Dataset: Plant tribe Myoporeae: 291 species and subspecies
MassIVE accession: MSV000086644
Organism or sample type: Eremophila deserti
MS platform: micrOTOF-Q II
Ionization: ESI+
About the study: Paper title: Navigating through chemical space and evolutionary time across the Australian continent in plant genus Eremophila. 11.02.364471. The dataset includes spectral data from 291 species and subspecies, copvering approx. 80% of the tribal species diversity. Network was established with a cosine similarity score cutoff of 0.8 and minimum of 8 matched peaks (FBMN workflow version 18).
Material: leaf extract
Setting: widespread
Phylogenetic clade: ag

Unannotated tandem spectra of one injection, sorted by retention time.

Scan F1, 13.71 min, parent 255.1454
ProductMz	67.0572	79.0534	81.0695	91.0543	92.0637	93.0704	94.0738	95.0861	107.0859	108.0874	109.0989	111.1395	119.0883	133.0963	135.1178	136.1221	153.1302
RA	6	33	12	21	5	96	12	10	98	15	7	5	11	6	100	16	11

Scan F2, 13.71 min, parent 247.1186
ProductMz	79.0569	81.0341	91.0566	93.0685	97.0293	105.0742	107.0478	107.0869	109.0656	117.0691	119.0467	119.0872	121.0678	131.0842	133.0637	135.0807	136.0823	143.0871	145.1057	147.0801	148.0895	149.0989
RA	10	20	13	4	7	12	6	11	6	8	4	12	9	8	9	100	11	5	6	12	12	7

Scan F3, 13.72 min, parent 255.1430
ProductMz	67.0538	77.0395	79.0554	91.0534	93.0705	94.0728	95.0832	105.0706	107.0873	108.0923	119.0868	135.1180	136.1246	153.1308
RA	5	6	17	22	95	8	8	9	100	6	5	92	10	4

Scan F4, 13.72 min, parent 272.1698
ProductMz	77.0376	79.0542	81.0698	91.0536	93.0705	94.0758	95.0853	105.0693	107.0857	108.0903	135.1173	136.1188	153.1263
RA	4	22	6	15	91	6	6	4	100	11	91	9	5

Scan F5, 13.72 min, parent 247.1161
ProductMz	79.0559	81.0329	91.0542	93.0685	97.0278	105.0698	107.0485	107.0846	117.0704	119.0872	121.0641	131.0835	133.0636	133.0990	135.0804	136.0849	147.0830	147.1309	148.0930	155.0858	183.1134
RA	10	28	16	6	6	12	4	12	15	12	9	9	9	4	100	7	14	4	7	4	4

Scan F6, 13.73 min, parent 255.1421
ProductMz	69.0704	77.0386	79.0546	91.0563	93.0705	94.0741	95.0855	105.0690	107.0861	108.0890	119.0884	135.1170	136.1220
RA	5	7	15	13	72	6	7	6	93	9	8	100	11

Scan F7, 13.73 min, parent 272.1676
ProductMz	77.0379	79.0547	91.0558	93.0704	94.0750	95.0871	107.0858	108.0890	135.1169	136.1221	153.1281
RA	5	15	11	87	6	4	96	7	100	8	5

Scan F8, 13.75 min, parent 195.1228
ProductMz	67.0558	77.0399	79.0538	81.0697	91.0547	93.0701	94.0752	95.0840	105.0704	107.0854	108.0880	109.0992	119.0869	135.1183	136.1180
RA	5	21	33	5	56	100	10	8	19	91	8	5	5	43	6

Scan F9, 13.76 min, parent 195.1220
ProductMz	77.0377	79.0544	81.0707	91.0543	92.0602	93.0702	94.0744	95.0838	105.0434	105.0693	107.0861	108.0875	119.0872	135.1178	136.1221
RA	31	24	10	49	4	100	11	5	7	19	89	5	7	41	5

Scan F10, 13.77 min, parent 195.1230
ProductMz	77.0391	79.0543	81.0705	91.0549	92.0559	93.0700	94.0739	95.0876	105.0700	107.0860	108.0898	119.0807	135.1176	136.1190
RA	15	22	6	42	4	100	10	8	19	93	8	9	43	7

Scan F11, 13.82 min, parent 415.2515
ProductMz	67.0563	81.0700	93.0749	107.0822	119.0906	123.1173	124.1191	131.0814	135.1160	151.1127	169.1212	183.1438	185.1116	229.1410	319.2333
RA	4	23	6	5	4	100	9	4	12	24	22	4	6	4	6

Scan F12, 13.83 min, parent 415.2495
ProductMz	79.0528	81.0719	93.0762	95.0870	96.0897	99.0415	111.0797	123.1171	124.1178	135.1159	151.1133	152.1134	169.1213	169.2082	170.1217	183.1406	211.1485	319.2290	320.2311	397.3091
RA	10	23	13	22	5	5	6	100	14	24	39	6	21	5	7	8	6	15	5	5

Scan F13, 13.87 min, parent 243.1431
ProductMz	67.0555	79.0566	81.0698	82.0720	93.0689	95.0502	95.0868	105.0692	109.0767	109.1130	123.1181	124.1197	133.0985
RA	10	4	100	7	11	13	32	13	5	4	29	9	6

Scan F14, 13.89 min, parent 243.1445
ProductMz	67.0549	79.0550	81.0700	82.0740	93.0689	95.0514	95.0875	96.0432	105.0770	109.0995	119.0897	123.1172	124.1181	133.0608	134.1092	141.1272
RA	16	5	100	10	15	12	30	5	6	6	9	67	6	6	5	9

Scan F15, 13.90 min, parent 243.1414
ProductMz	67.0567	79.0546	80.0590	81.0355	81.0712	82.0728	95.0512	95.0863	105.0737	123.1178	124.1217	129.0737	133.1000	169.0830
RA	18	9	5	6	100	9	8	48	6	69	15	6	5	6

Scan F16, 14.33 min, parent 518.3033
ProductMz	104.1063	147.0817	184.0756	185.0793	335.3278	500.3251
RA	80	5	100	5	6	7

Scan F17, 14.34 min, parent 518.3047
ProductMz	86.0948	104.1082	184.0745	185.0829
RA	4	58	100	4

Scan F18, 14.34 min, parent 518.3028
ProductMz	86.0980	104.1072	105.1246	184.0751	185.0785	186.0897	500.3087
RA	10	84	5	100	11	6	6

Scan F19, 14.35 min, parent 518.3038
ProductMz	86.0984	104.1062	105.1097	125.0007	184.0753
RA	4	84	6	5	100

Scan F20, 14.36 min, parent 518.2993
ProductMz	86.0944	104.1078	105.1076	125.0012	184.0759	258.1122	500.3223
RA	12	75	5	6	100	5	9

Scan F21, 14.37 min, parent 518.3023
ProductMz	86.0954	104.1068	105.1085	107.0961	184.0742	185.0778	258.1080	500.3232	501.3279
RA	5	70	4	4	100	9	8	10	7

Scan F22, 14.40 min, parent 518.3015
ProductMz	95.9191	104.1076	105.1106	184.0728	184.1380	185.0874	500.3042
RA	4	47	4	100	4	4	8

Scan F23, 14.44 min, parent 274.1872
ProductMz	67.0520	81.0698	82.0719	95.0856	96.0906	109.0974	135.1154	137.1317	138.1396
RA	11	100	6	66	11	4	7	78	6

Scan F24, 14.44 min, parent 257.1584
ProductMz	69.0691	79.0539	81.0700	82.0727	93.0710	95.0849	137.1323
RA	7	4	100	7	5	75	35

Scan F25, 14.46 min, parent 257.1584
ProductMz	67.0533	79.0570	81.0706	82.0735	95.0863	96.0897	109.1020	137.1325	138.1370
RA	10	5	100	6	89	8	5	37	4

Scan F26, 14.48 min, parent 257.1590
ProductMz	67.0545	79.0537	81.0700	82.0726	95.0859	96.0878	137.1321	138.1367
RA	15	9	100	8	91	9	28	4

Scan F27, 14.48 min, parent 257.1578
ProductMz	67.0536	79.0552	81.0704	82.0737	95.0860	96.0908	109.0970	137.1326
RA	13	9	100	5	91	7	6	32

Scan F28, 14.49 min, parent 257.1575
ProductMz	67.0535	79.0530	81.0692	82.0750	93.0675	95.0863	96.0885	109.1016	137.1332	138.1354
RA	11	5	100	6	4	97	5	5	33	5

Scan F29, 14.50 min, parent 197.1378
ProductMz	67.0536	69.0693	79.0564	81.0695	82.0735	95.0875	132.9562	137.1353	150.9672
RA	11	5	19	100	7	47	5	15	5

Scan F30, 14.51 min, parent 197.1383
ProductMz	65.0382	67.0541	69.0722	79.0589	81.0699	82.0750	93.0683	95.0871	109.1038	137.1330
RA	5	13	5	4	100	8	5	47	5	9

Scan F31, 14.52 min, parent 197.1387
ProductMz	67.0550	69.0690	79.0547	81.0715	82.0808	95.0856	96.0881	126.9669	132.9702	137.1297
RA	21	11	21	100	6	68	8	5	6	13

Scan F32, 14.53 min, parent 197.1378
ProductMz	67.0526	69.0681	72.9376	79.0527	81.0704	82.0755	95.0870	137.1308	138.1368
RA	12	8	5	10	100	7	51	11	5

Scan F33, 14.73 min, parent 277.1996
ProductMz	67.0538	69.0699	71.0516	77.0370	79.0547	81.0704	83.0564	83.0859	91.0566	93.0700	94.0731	95.0885	96.0873	105.0704	107.0844	109.1003	119.0864	121.1010	131.0940	131.1179	133.1014	135.1213	138.1317	147.1120	149.1342	159.1205	179.1100	259.1841
RA	26	19	7	16	47	35	5	8	16	100	10	21	5	16	49	13	13	31	5	6	11	23	7	5	8	5	5	5

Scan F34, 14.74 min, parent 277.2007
ProductMz	67.0529	69.0708	77.0378	79.0538	81.0703	82.0752	83.0855	91.0552	93.0704	94.0742	95.0851	97.1048	105.0421	105.0682	107.0861	108.0879	109.1022	110.1000	117.0710	119.0893	121.1002	131.0935	133.0981	134.1050	135.1188	136.1347	149.1328	161.1371
RA	16	10	24	72	28	6	9	33	100	13	31	6	7	35	50	7	19	6	7	18	41	6	15	8	30	6	8	5

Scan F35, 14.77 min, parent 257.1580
ProductMz	67.0538	69.0691	79.0504	81.0694	82.0741	93.0709	95.0867	96.0890	109.1053	137.1322
RA	12	9	8	88	7	4	100	8	5	31

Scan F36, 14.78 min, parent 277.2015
ProductMz	67.0540	69.0686	70.0722	77.0392	79.0537	80.0606	81.0719	82.0716	91.0545	93.0706	94.0790	95.0863	96.0882	105.0396	105.0729	107.0853	108.0896	109.1078	119.0882	121.1022	127.0777	133.0996	135.1164	138.1319	139.0806	139.1546	147.1142	149.1340	159.1145
RA	25	13	5	12	58	6	24	7	28	100	6	24	12	5	10	36	6	6	8	30	4	8	33	5	5	4	6	6	8

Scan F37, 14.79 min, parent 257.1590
ProductMz	67.0553	69.0692	79.0544	81.0699	95.0858	96.0907	109.1070	137.1322	138.1350
RA	9	6	4	90	100	6	5	34	5

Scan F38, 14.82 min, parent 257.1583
ProductMz	67.0548	79.0546	81.0700	82.0736	95.0861	96.0926	109.1013	137.1350	138.1372
RA	11	4	85	6	100	5	5	33	5

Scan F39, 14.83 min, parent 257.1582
ProductMz	67.0535	69.0698	81.0703	82.0732	95.0860	96.0924	137.1333	138.1364
RA	9	4	75	8	100	7	42	4

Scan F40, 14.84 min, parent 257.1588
ProductMz	67.0541	81.0703	82.0737	95.0864	96.0893	109.1002	137.1342	138.1331
RA	6	72	4	100	5	6	29	4
